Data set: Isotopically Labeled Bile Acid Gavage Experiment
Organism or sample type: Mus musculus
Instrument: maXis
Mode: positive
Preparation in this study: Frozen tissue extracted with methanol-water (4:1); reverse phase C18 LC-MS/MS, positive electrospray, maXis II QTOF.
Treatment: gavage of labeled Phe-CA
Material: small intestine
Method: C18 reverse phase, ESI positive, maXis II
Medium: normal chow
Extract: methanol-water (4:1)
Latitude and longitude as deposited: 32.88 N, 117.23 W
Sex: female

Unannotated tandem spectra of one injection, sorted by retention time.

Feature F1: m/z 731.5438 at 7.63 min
strong (>30%): 184.0726 377.2653
medium (5-30%): 378.2687
weak (<5%): 124.9976 185.0735 320.8818 337.2054 341.1766 347.1970 379.1509 379.2776

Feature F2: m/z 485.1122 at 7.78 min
strong (>30%): 485.1128
weak (<5%): 80.9482 158.9640 161.0189 225.0364 226.0458

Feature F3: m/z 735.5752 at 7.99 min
strong (>30%): 184.0724 379.2805
medium (5-30%): 185.0774 349.2095 380.2832
weak (<5%): 124.9962 343.1933 344.2022 350.2080 381.2905 669.4152 733.3911 735.5781

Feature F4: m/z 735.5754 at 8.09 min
strong (>30%): 184.0726 379.2811
medium (5-30%): 185.0761 380.2827
weak (<5%): 86.0969 158.9622 164.1145 175.9515 200.9536 226.9477 325.2104 381.2863 562.6877

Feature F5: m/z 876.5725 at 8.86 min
strong (>30%): 625.5143 808.5862 809.5871
medium (5-30%): 86.0953 146.9805 158.9621 184.0727 200.9525 226.9497 626.5216 627.5101 749.5077 750.5146 810.5903

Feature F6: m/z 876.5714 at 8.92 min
strong (>30%): 625.5143 749.5093 808.5834 809.5895
medium (5-30%): 146.9796 184.0723 200.9511 216.9189 226.9520 336.9255 352.8972 626.5212 750.5050 810.5799

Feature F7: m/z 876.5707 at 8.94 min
strong (>30%): 146.9802 749.5114 808.5841 809.5870
medium (5-30%): 197.0746 200.9515 216.9213 226.9490 336.9265 625.5168 626.5233 750.5090 751.5320 810.5962

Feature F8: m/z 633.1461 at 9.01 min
strong (>30%): 633.1487
medium (5-30%): 158.9642 226.9505
weak (<5%): 90.9773 123.0402 124.0424 137.0563 209.0802 244.9643 294.8607 299.0610 356.0668 357.0674

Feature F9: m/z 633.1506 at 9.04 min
strong (>30%): 633.1494
medium (5-30%): 158.9616 226.9499
weak (<5%): 80.9493 90.9759 226.8761 269.1384 287.0066 294.8586 355.0658 357.0648 631.4703

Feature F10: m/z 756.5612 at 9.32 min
strong (>30%): 184.0717 756.5598
medium (5-30%): 226.9505
weak (<5%): 124.9979 146.9819 158.9615 185.0741 200.9502 216.9202 284.9042 352.8963 502.3404 573.4844 697.4721

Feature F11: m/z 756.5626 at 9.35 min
strong (>30%): 184.0727
medium (5-30%): 226.9490 756.5579
weak (<5%): 86.0967 132.9854 146.9818 158.9640 185.0743 200.9526 216.9177 352.8957 362.9225 573.4892 697.4841

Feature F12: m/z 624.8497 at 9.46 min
strong (>30%): 622.0298
medium (5-30%): 158.9633 216.9218 226.9499 540.0056 623.0352
weak (<5%): 200.9512 351.9632 393.9625 415.9694 455.9899 475.9997 477.9896 558.0167

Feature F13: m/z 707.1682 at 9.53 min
strong (>30%): 707.1687
medium (5-30%): 200.9524 226.9516
weak (<5%): 158.9644 174.9491 184.0739 216.9242 218.9203 232.9121 237.1117 242.9435 252.8710 298.9673 336.9268

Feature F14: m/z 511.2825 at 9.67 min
strong (>30%): 142.9374 256.2642 283.2623
medium (5-30%): 90.9772 109.1244 121.0613 123.0387 184.8880 197.0771 235.0956 257.2666 284.2588 508.5837 509.2618

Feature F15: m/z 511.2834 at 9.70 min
strong (>30%): 142.9370
medium (5-30%): 144.9317 175.0328 184.8874 256.2621 257.2659 283.2643
weak (<5%): 90.9757 160.9480 226.9489 295.1532 311.2950 321.1622 509.2630

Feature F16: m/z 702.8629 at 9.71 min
strong (>30%): 226.9508
medium (5-30%): 90.9763 158.9638 184.0719 200.9505 216.9191 222.8775 294.9357 362.9279
weak (<5%): 142.9357 232.9064 269.1375 363.2149 430.9137

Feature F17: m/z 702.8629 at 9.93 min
strong (>30%): 226.9503
medium (5-30%): 90.9753 158.9622 200.9530 216.9199 294.9399 362.9258
weak (<5%): 123.0396 193.0851 197.0746 227.9549 251.0884 369.1888 430.9182

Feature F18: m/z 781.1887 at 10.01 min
strong (>30%): 184.0726 226.9507 781.1869
medium (5-30%): 158.9636 200.9521 216.9216 218.9188 723.4954
weak (<5%): 90.9747 174.9555 352.8969 378.9115 599.5078 600.4988

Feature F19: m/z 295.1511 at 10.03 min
strong (>30%): 90.9753 158.9643
medium (5-30%): 123.0370 179.0665 226.9525 237.1114 295.1505
weak (<5%): 167.1039 179.1062

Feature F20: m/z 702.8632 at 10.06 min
strong (>30%): 158.9630 226.9509
medium (5-30%): 90.9744 200.9527 227.9529 294.9378 362.9280 430.9138
weak (<5%): 181.0820 197.0751 216.9225 218.9167 310.9283 367.2085

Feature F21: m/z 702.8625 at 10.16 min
strong (>30%): 226.9499
medium (5-30%): 90.9758 158.9621 200.9540 216.9230 294.9373 362.9243
weak (<5%): 132.9893 197.0765 218.9152 227.9543 368.8861 430.9133 671.3905

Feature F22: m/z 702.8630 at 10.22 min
strong (>30%): 226.9507
medium (5-30%): 158.9631 200.9522 216.9224 294.9383 362.9237
weak (<5%): 181.0787 197.0813 363.9267 430.9110 699.4078 699.4887 699.9866 700.5013

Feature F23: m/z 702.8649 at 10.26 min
strong (>30%): 226.9507
medium (5-30%): 90.9757 158.9617 200.9517 294.9425 362.9266 699.5000
weak (<5%): 123.0387 174.9520 216.9223 218.9183 430.9074 699.9856 700.5038

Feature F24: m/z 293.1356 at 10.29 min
strong (>30%): 90.9759 158.9619
medium (5-30%): 123.0392 179.0677 226.9481 237.1087 291.1581 293.1369

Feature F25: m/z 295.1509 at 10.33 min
strong (>30%): 90.9757 158.9625
medium (5-30%): 123.0389 179.0686 226.9496 235.0908 237.1098 293.1408 293.1744
weak (<5%): 108.9887 149.1339 221.1137

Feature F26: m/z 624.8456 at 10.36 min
strong (>30%): 226.9493 622.0298
medium (5-30%): 90.9757 158.9622 200.9509 216.9212 218.9182 540.0052 623.0347
weak (<5%): 80.9466 352.8948 393.9674 477.9824 558.0131

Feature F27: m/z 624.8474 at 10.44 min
strong (>30%): 226.9512 622.0275
medium (5-30%): 90.9758 158.9636 200.9516 216.9211 218.9178 540.0071 623.0296
weak (<5%): 123.0431 352.8941 455.9876 477.9887 622.4151

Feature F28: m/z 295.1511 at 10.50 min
strong (>30%): 90.9764 158.9632
medium (5-30%): 123.0386 179.0669 226.9508 235.0945 237.1090 238.1095 293.1340
weak (<5%): 160.9670 235.1291 253.1451

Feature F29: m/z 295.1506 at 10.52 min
strong (>30%): 90.9759 158.9620
medium (5-30%): 179.0674 237.1073 295.1494
weak (<5%): 137.0962 181.0837 207.0959 293.1684

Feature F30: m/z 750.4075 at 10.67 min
strong (>30%): 709.3821 710.3835 711.3813
medium (5-30%): 216.9217 226.9510 712.3829
weak (<5%): 158.9635 181.0804 200.9536 218.9169 352.8949 410.8562 420.8824 713.3922

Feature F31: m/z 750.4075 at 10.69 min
strong (>30%): 709.3817 710.3854 711.3808
medium (5-30%): 216.9221 226.9505 712.3834
weak (<5%): 158.9619 200.9516 218.9206 342.8702 352.8958 410.8568 412.8491 713.3857

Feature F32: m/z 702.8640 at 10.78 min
strong (>30%): 158.9640 226.9513
medium (5-30%): 90.9747 200.9554 216.9226 227.9545 294.9421 362.9262
weak (<5%): 137.0552 218.9175 265.1068 267.1206 430.9163 699.3532

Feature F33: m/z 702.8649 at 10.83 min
strong (>30%): 226.9500
medium (5-30%): 90.9748 158.9630 216.9211 218.9186 294.9357 362.9256
weak (<5%): 123.0411 197.0786 200.9518 227.9537 430.9159 437.1890 700.6029

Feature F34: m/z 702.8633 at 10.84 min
strong (>30%): 158.9628 226.9504
medium (5-30%): 90.9767 200.9494 216.9239 227.9548 362.9269
weak (<5%): 80.9466 123.0415 197.0744 218.9166 243.9381 294.9397 430.9114

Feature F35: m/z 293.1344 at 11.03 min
strong (>30%): 90.9760 158.9625
medium (5-30%): 123.0410 123.0800 179.0686 226.9512 235.0944 237.1086 291.1457 293.1327

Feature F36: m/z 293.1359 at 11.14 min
strong (>30%): 90.9762 158.9635
medium (5-30%): 179.0675 193.0851 226.9501 235.0951 237.1094 291.1579 293.1356
weak (<5%): 123.0338 163.0724 291.2297

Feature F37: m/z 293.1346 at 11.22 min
strong (>30%): 90.9758 158.9621
medium (5-30%): 179.0629 226.9487 235.1263 237.1053 291.1560 293.1348
weak (<5%): 123.0436 163.0691 235.0904 291.1197

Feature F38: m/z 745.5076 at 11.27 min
strong (>30%): 83.0599 200.9516 226.9507 685.4337
medium (5-30%): 84.0619 158.9636 216.9203 218.9181 336.9264 352.9003 404.9133 686.4354 687.4328 709.3788

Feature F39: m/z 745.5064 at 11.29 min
strong (>30%): 83.0600 200.9511 216.9212 218.9176 226.9508 336.9261 709.3759
medium (5-30%): 132.9866 158.9635 404.9191 420.8844 685.4338 686.4374 743.3834

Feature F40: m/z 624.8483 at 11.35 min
strong (>30%): 158.9636 216.9214 226.9505 622.0296
medium (5-30%): 90.9757 123.0408 200.9509 218.9170 477.9954 540.0107 558.0121 623.0334
weak (<5%): 162.9980 354.8969

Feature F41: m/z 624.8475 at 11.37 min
strong (>30%): 216.9215 226.9502 622.0289
medium (5-30%): 90.9756 158.9632 200.9514 218.9190 352.8953 540.0067 623.0316
weak (<5%): 123.0396 475.9904 477.9909 558.0159

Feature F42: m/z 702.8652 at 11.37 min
strong (>30%): 226.9505
medium (5-30%): 90.9758 158.9634 216.9212 362.9268
weak (<5%): 123.0417 159.0386 176.0378 200.9513 218.9189 227.9538 294.9372 430.9121 699.6313

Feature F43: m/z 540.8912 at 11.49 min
strong (>30%): 200.9510
medium (5-30%): 90.9768 132.9847 158.9647 195.0964 216.9195 226.9509 237.1091 256.2613 257.2674 282.2771 284.2927 311.2944 336.9239

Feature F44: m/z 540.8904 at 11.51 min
strong (>30%): 200.9508
medium (5-30%): 90.9756 123.0405 135.0026 158.9635 195.1010 201.9517 216.9217 226.9495 256.2639 282.2764 311.2971 336.9288
weak (<5%): 218.9203

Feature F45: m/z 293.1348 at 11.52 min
strong (>30%): 90.9758 158.9630
medium (5-30%): 123.0416 179.0666 195.0997 226.9513 237.1082
weak (<5%): 235.1359 274.1961 291.1553

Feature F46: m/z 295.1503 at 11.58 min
strong (>30%): 90.9763 158.9625
medium (5-30%): 179.0675 226.9506 235.0926 237.1086 295.1498
weak (<5%): 221.1156 254.2814

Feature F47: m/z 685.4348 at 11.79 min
strong (>30%): 216.9222 226.9511 685.4356
medium (5-30%): 90.9742 158.9635 218.9182 342.8681 352.8980
weak (<5%): 123.0399 197.0765 294.9423 385.1806 412.8548 437.1899

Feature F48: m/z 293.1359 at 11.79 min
strong (>30%): 90.9755 158.9633
medium (5-30%): 123.0435 179.0667 195.0994 207.1002 226.9518 235.0898 237.1088 293.1341

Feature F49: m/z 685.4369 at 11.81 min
strong (>30%): 216.9213 226.9508 685.4371
medium (5-30%): 90.9763 137.0557 158.9633 200.9509 218.9176 352.8965
weak (<5%): 132.9868 237.1087 410.8587 412.8572 683.6013

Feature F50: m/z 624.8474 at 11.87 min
strong (>30%): 158.9627 216.9222 226.9502 622.0283
medium (5-30%): 90.9757 200.9504 218.9179 352.8965 540.0035 623.0299
weak (<5%): 175.0333 336.9311 420.8774 621.4193

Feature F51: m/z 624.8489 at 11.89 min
strong (>30%): 216.9223 226.9510 622.0311
medium (5-30%): 90.9761 158.9636 218.9192 540.0075 623.0312
weak (<5%): 80.9481 200.9480 352.8984 475.9913 477.9902 558.0151

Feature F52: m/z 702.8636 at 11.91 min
strong (>30%): 226.9508
medium (5-30%): 90.9749 158.9637 216.9204 362.9260
weak (<5%): 123.0395 151.0719 200.9509 218.9172 227.9529 228.9545 243.9395 294.9378 430.9135

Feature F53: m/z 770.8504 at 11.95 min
strong (>30%): 226.9498
medium (5-30%): 90.9756 158.9637 216.9216 294.9387 362.9257 430.9147
weak (<5%): 123.0406 200.9503 218.9193 227.9561 240.9651 437.1980 767.6443

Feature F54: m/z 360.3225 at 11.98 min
strong (>30%): 90.9758 158.9630 226.9493
weak (<5%): 273.1230 340.2319 341.2272

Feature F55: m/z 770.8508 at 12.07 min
strong (>30%): 226.9505
medium (5-30%): 158.9637 200.9513 216.9221 294.9380 362.9272 430.9142
weak (<5%): 90.9766 232.9122 336.9271 352.8917 368.8878 437.1907 572.8468

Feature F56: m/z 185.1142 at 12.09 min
strong (>30%): 162.9915 172.9870
medium (5-30%): 144.9845 164.9913 174.9874
weak (<5%): 103.9563 104.9494 116.9703 173.9895

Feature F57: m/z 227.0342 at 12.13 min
strong (>30%): 162.9915 164.9896 172.9871
medium (5-30%): 144.9813 174.9853
weak (<5%): 90.9756 121.9655 146.9794 163.9944 173.9885 227.0340

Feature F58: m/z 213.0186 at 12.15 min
strong (>30%): 162.9916 172.9872
medium (5-30%): 91.0544 111.0378 113.0163 144.9812 148.9765 150.9731 158.9712 164.9897 174.9850
weak (<5%): 149.9771 160.9696 163.9947

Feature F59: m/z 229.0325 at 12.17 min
strong (>30%): 162.9915 164.9898 172.9872 174.9856
medium (5-30%): 163.9948
weak (<5%): 90.9753 118.9667 121.9652 144.9812 146.9787 165.9920 173.9889 227.0352 229.0340

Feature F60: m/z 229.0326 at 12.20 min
strong (>30%): 162.9916 164.9899 172.9869
medium (5-30%): 84.9587 116.9517 118.9676 128.9620 144.9810 145.9560 174.9846 229.0317
weak (<5%): 100.9558 124.0854 156.8886
